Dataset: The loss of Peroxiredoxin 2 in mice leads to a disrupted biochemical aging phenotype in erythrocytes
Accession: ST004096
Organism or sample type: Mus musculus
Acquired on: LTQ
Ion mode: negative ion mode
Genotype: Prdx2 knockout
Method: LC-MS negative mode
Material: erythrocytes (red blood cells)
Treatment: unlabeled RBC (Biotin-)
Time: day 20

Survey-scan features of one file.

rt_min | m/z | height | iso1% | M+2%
5.58 | 295.3 | 2.7e4 | - | -
5.58 | 314.5 | 2.5e4 | - | -
5.59 | 861.1 | 3.5e4 | - | -
5.59 | 345.4 | 2.9e5 | - | -
5.59 | 875.6 | 3.4e4 | - | -
5.59 | 357.3 | 2.3e4 | - | -
5.60 | 311.3 | 4.9e4 | - | -
5.60 | 884.0 | 4.6e4 | - | -
5.60 | 718.6 | 2.3e4 | - | -
5.60 | 394.4 | 2.2e4 | - | -
5.60 | 105.2 | 1.9e4 | - | -
5.61 | 524.2 | 7.9e4 | - | -
5.61 | 664.7 | 6.1e4 | - | -
5.61 | 789.6 | 4.9e4 | - | -
5.61 | 722.6 | 4.0e4 | - | -
5.61 | 861.6 | 3.7e4 | - | -
5.61 | 615.2 | 3.1e4 | - | -
5.61 | 181.1 | 3.1e4 | - | -
5.61 | 361.5 | 2.9e4 | - | -
5.61 | 402.5 | 2.6e4 | - | -
5.61 | 871.3 | 2.3e4 | - | -
5.61 | 377.4 | 2.2e4 | - | -
5.61 | 632.9 | 2.2e4 | - | -
5.61 | 534.4 | 2.2e4 | - | -
5.61 | 408.2 | 2.1e4 | - | -
5.61 | 415.5 | 1.9e4 | - | -
5.61 | 146.2 | 1.8e4 | - | -
5.61 | 318.6 | 2.7e7 | 20 | 2
5.61 | 637.5 | 5.8e6 | 33 | 8
5.61 | 636.5 | 3.1e6 | - | -
5.61 | 363.6 | 5.6e5 | - | -
5.61 | 634.1 | 9.4e4 | - | -
5.61 | 362.5 | 4.9e4 | - | -
5.61 | 806.4 | 3.9e4 | 79 | -
5.61 | 650.2 | 3.8e4 | - | -
5.61 | 740.5 | 3.2e4 | 60 | -
5.61 | 379.3 | 2.9e4 | - | -
5.61 | 443.5 | 2.4e4 | - | -
5.61 | 836.4 | 2.4e4 | 23 | -
5.61 | 338.3 | 2.1e4 | - | -
5.61 | 659.1 | 2.0e4 | - | -
5.61 | 417.4 | 2.0e4 | - | -
5.61 | 431.1 | 1.9e4 | - | -
5.61 | 452.3 | 1.7e4 | 38 | -
5.62 | 317.8 | 8.7e6 | - | -
5.62 | 316.8 | 9.5e5 | - | -
5.62 | 635.6 | 7.7e5 | - | -
5.62 | 364.3 | 7.6e5 | 27 | 5
5.62 | 500.3 | 2.3e5 | 25 | -
5.62 | 634.8 | 2.2e5 | - | -
5.62 | 315.6 | 1.0e5 | - | -
5.62 | 659.9 | 4.8e4 | 28 | -
5.62 | 416.4 | 3.7e4 | - | -
5.62 | 314.7 | 2.8e4 | - | -
5.62 | 809.5 | 2.4e4 | - | -
5.62 | 764.4 | 2.3e4 | - | -
5.62 | 102.3 | 2.1e4 | - | -
5.63 | 532.0 | 3.2e4 | - | -
5.63 | 649.7 | 3.0e4 | - | -
5.63 | 844.2 | 2.2e4 | - | -
5.63 | 887.1 | 2.2e4 | - | -
5.63 | 662.8 | 2.0e4 | - | -
5.63 | 574.0 | 2.0e4 | - | -
5.63 | 763.6 | 1.9e4 | - | -
5.64 | 469.1 | 5.4e4 | - | -
5.64 | 663.7 | 3.0e4 | - | -
5.64 | 784.5 | 2.7e4 | - | -
5.64 | 820.4 | 2.1e4 | 64 | -
5.64 | 602.3 | 1.9e5 | 44 | 25
5.64 | 860.2 | 5.2e4 | - | -
5.64 | 476.3 | 2.9e4 | - | -
5.65 | 283.3 | 7.3e6 | 19 | 2
5.65 | 566.9 | 5.7e5 | 25 | -
5.65 | 329.0 | 2.0e5 | 31 | -
5.65 | 834.5 | 7.0e4 | 65 | -
5.65 | 396.7 | 2.2e4 | - | -
5.65 | 628.8 | 2.1e4 | - | -
5.66 | 855.6 | 8.2e4 | - | -
5.66 | 859.7 | 5.1e4 | - | -
5.66 | 843.2 | 3.8e4 | - | -
5.67 | 857.1 | 6.5e4 | 39 | -
5.67 | 349.3 | 2.5e4 | - | -
5.67 | 888.3 | 2.1e4 | - | -
5.67 | 526.4 | 2.0e4 | - | -
5.68 | 870.1 | 2.4e4 | - | -
5.68 | 309.4 | 1.5e5 | 21 | -
5.68 | 648.7 | 3.5e4 | - | -
5.69 | 106.4 | 5.1e4 | - | -
5.69 | 718.6 | 2.2e4 | - | -
5.69 | 513.6 | 2.0e4 | - | -
5.69 | 179.1 | 1.7e4 | - | -
5.70 | 496.8 | 9.7e4 | - | -
5.70 | 453.2 | 6.5e4 | 32 | -
5.70 | 528.6 | 4.9e4 | - | -
5.70 | 514.7 | 4.8e4 | 28 | -
5.70 | 738.5 | 4.2e4 | - | -
5.70 | 527.6 | 3.2e4 | - | -
5.70 | 872.3 | 1.7e4 | - | -
5.70 | 856.1 | 1.4e5 | - | -
5.70 | 859.2 | 2.9e4 | - | -
5.70 | 496.2 | 2.5e4 | - | -
5.70 | 469.3 | 2.0e4 | 44 | -
5.70 | 229.2 | 1.7e4 | - | -
5.70 | 826.4 | 1.7e4 | 55 | -
5.71 | 842.1 | 6.0e4 | - | -
5.71 | 332.4 | 4.9e4 | - | -
5.72 | 219.2 | 2.2e5 | 16 | -
5.72 | 106.0 | 2.1e4 | - | -
5.73 | 355.2 | 3.3e4 | 25 | -
5.73 | 334.6 | 3.3e4 | 36 | 18
5.73 | 886.1 | 2.3e4 | - | -
5.74 | 478.3 | 2.8e4 | 45 | -
5.74 | 604.3 | 2.6e4 | - | -
5.74 | 627.3 | 1.8e4 | - | -
5.74 | 617.9 | 5.1e4 | - | -
5.74 | 528.3 | 4.9e4 | 43 | -
5.74 | 739.5 | 1.8e4 | - | -
5.75 | 885.1 | 4.7e4 | - | -
5.75 | 452.3 | 3.6e4 | - | -
5.75 | 372.7 | 1.7e4 | - | -
5.76 | 777.1 | 5.6e4 | 40 | -
5.76 | 293.2 | 3.8e4 | 22 | -
5.76 | 112.1 | 2.1e5 | - | -
5.76 | 594.0 | 9.6e4 | 35 | 12
5.76 | 580.0 | 5.9e4 | 31 | -
5.76 | 760.8 | 4.9e4 | 47 | -
5.76 | 561.6 | 1.8e4 | - | -
5.77 | 297.3 | 3.6e4 | 30 | -
5.77 | 580.2 | 3.0e4 | 61 | -
5.78 | 245.2 | 3.9e4 | - | -
5.78 | 518.5 | 2.8e4 | - | -
5.78 | 497.9 | 1.9e4 | - | -
5.78 | 788.5 | 1.9e4 | - | -
5.78 | 836.4 | 2.0e4 | 38 | -
5.78 | 443.3 | 1.7e4 | - | -
5.79 | 775.0 | 8.7e4 | - | -
5.79 | 773.7 | 2.2e4 | - | -
5.81 | 478.4 | 9.9e4 | 21 | -
5.81 | 536.6 | 3.5e4 | 51 | -
5.81 | 620.6 | 3.0e4 | - | -
5.81 | 710.9 | 9.8e4 | 32 | 9
5.81 | 618.0 | 7.2e4 | 33 | -
5.81 | 604.1 | 3.7e4 | 35 | -
5.81 | 761.4 | 3.2e4 | 59 | -
5.81 | 528.4 | 3.1e4 | 23 | -
5.81 | 696.9 | 2.2e4 | - | -
5.82 | 763.2 | 4.5e4 | - | -
5.83 | 776.1 | 3.7e4 | - | -
5.84 | 594.0 | 1.2e5 | 27 | -
5.84 | 580.1 | 5.8e4 | 32 | -
5.84 | 564.3 | 2.5e4 | 31 | -
5.84 | 593.4 | 2.0e4 | - | -
5.85 | 350.6 | 7.7e4 | 27 | -
5.86 | 810.4 | 1.9e5 | 50 | 19
5.86 | 349.6 | 2.3e4 | - | -
5.87 | 436.4 | 2.4e4 | 30 | -
5.87 | 748.6 | 1.7e4 | - | -
5.87 | 185.1 | 3.2e4 | - | -
5.87 | 459.4 | 2.0e4 | - | -
5.90 | 311.4 | 1.4e5 | 28 | -
5.90 | 172.3 | 3.8e4 | - | -
5.90 | 556.1 | 2.7e4 | 44 | -
5.90 | 883.5 | 1.7e4 | - | -
5.91 | 570.0 | 4.0e4 | 26 | -
5.91 | 887.2 | 3.0e4 | - | -
5.91 | 846.2 | 1.9e4 | - | -
5.92 | 186.1 | 4.3e4 | - | -
5.92 | 184.1 | 3.3e4 | - | -
5.92 | 872.3 | 1.7e4 | - | -
5.92 | 792.6 | 1.7e4 | - | -
5.93 | 474.0 | 5.0e4 | - | -
5.93 | 200.2 | 2.0e4 | - | -
5.94 | 473.4 | 2.1e4 | - | -
5.94 | 398.6 | 1.8e4 | - | -
5.94 | 874.6 | 5.7e4 | - | -
5.95 | 405.4 | 2.4e4 | - | -
5.96 | 134.2 | 1.7e4 | - | -
5.97 | 885.5 | 1.0e5 | 63 | 25
5.97 | 596.0 | 5.3e4 | 33 | -
5.97 | 367.4 | 2.9e4 | 36 | 21
5.97 | 582.1 | 2.2e4 | 30 | -
5.97 | 183.2 | 2.2e4 | - | -
5.97 | 645.7 | 1.7e4 | - | -
5.98 | 282.4 | 1.8e4 | - | -
5.99 | 345.4 | 3.0e5 | 30 | -
5.99 | 717.6 | 3.2e4 | - | -
5.99 | 106.1 | 2.8e4 | - | -
5.99 | 880.0 | 2.1e4 | 47 | -
6.00 | 541.6 | 4.4e4 | - | -
6.00 | 339.4 | 3.4e4 | 28 | -
6.00 | 211.1 | 1.8e4 | - | -
6.00 | 569.9 | 1.8e5 | 28 | 7
6.00 | 480.3 | 1.0e5 | 39 | 9
6.00 | 556.1 | 7.6e4 | 36 | -
6.00 | 790.6 | 2.9e4 | - | -
6.00 | 406.5 | 2.4e4 | - | -
6.00 | 500.0 | 2.2e4 | 38 | -
6.00 | 540.2 | 2.0e4 | - | -
6.01 | 517.5 | 5.3e4 | - | -
6.01 | 542.0 | 3.6e4 | - | -
